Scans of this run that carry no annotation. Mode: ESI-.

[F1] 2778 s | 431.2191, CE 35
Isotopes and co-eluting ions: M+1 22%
mz        rel. int.
151.106   1
152.993   100
154.123   19
171.072   8
172.158   1

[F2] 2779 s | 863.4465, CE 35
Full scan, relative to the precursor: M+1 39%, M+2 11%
mz        rel. int.
431.268   100
511.093   6

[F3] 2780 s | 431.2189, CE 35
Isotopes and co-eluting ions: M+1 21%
mz        rel. int.
151.005   1
152.998   100
171.009   8

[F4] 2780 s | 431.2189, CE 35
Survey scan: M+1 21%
mz        rel. int.
151.052   1
153.012   100
154.034   15
171.000   8

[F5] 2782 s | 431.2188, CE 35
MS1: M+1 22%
mz        rel. int.
152.983   100
170.990   7

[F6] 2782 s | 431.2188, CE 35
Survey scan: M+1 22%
mz        rel. int.
151.034   1
152.956   100
154.033   21
171.094   10
172.094   2

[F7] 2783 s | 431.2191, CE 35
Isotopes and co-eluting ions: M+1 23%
mz        rel. int.
152.943   100
171.013   7

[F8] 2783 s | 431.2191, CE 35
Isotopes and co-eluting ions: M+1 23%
mz        rel. int.
150.974   1
153.001   100
154.052   18
171.061   9
172.088   1

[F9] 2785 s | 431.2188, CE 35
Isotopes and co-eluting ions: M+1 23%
mz        rel. int.
152.980   100
170.996   8

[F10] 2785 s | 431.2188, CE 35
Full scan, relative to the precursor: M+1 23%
mz        rel. int.
152.965   100
153.992   19
171.029   9
172.002   2

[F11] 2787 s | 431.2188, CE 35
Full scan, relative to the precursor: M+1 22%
mz        rel. int.
151.083   1
152.958   100
171.091   9

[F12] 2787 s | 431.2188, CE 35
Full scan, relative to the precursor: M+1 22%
mz        rel. int.
150.958   2
153.001   100
154.002   18
171.022   7
172.100   2

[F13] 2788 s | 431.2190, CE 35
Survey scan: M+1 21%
mz        rel. int.
152.995   100
171.059   7

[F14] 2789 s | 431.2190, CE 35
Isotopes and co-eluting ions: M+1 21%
mz        rel. int.
151.061   1
152.989   100
154.086   19
171.058   6
172.051   1

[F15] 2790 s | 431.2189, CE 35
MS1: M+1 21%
mz        rel. int.
151.101   1
152.978   100
171.106   8

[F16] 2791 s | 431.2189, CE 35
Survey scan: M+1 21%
mz        rel. int.
151.177   1
153.014   100
154.058   16
170.962   7
172.012   1

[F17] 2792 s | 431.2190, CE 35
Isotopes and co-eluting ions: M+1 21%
mz        rel. int.
151.107   1
152.986   100
170.976   8

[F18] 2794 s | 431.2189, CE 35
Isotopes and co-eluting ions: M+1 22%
mz        rel. int.
150.985   1
152.971   100
171.063   7

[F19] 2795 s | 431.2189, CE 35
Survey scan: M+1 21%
mz        rel. int.
151.068   1
153.030   100
171.069   8

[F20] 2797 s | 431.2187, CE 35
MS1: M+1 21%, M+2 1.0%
mz        rel. int.
151.044   2
153.011   100
170.965   8

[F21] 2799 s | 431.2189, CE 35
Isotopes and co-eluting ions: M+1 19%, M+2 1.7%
mz        rel. int.
151.061   1
152.993   100
171.101   8

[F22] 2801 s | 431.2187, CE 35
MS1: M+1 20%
mz        rel. int.
151.028   1
153.012   100
171.049   8

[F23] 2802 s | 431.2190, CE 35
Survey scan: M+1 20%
mz        rel. int.
151.070   1
153.000   100
171.036   9

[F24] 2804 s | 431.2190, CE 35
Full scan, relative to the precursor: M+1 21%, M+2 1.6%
mz        rel. int.
151.054   1
152.961   100
170.978   7

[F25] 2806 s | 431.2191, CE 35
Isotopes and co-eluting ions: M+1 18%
mz        rel. int.
151.061   1
152.942   100
171.040   9

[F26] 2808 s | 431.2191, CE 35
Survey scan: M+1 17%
mz        rel. int.
152.991   100
171.052   7

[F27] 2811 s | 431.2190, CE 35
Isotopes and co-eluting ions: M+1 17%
mz        rel. int.
152.981   100
171.015   7
311.143   1

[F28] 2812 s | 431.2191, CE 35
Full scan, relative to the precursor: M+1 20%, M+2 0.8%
mz        rel. int.
152.972   100
171.074   8

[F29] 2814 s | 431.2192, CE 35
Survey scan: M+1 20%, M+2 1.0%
mz        rel. int.
151.060   1
153.009   100
171.025   7
311.254   1

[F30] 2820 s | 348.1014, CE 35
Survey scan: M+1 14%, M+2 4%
mz        rel. int.
207.089   100
270.196   2
304.202   90

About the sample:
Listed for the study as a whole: Jatropha curcas, blank sample
Acquired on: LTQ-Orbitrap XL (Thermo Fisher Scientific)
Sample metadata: tissue: fruit; isolate: KDRI2022_SE15_JC0001; organism: Jatropha curcas; dev stage: stage 1 (female flower-buds)
Title: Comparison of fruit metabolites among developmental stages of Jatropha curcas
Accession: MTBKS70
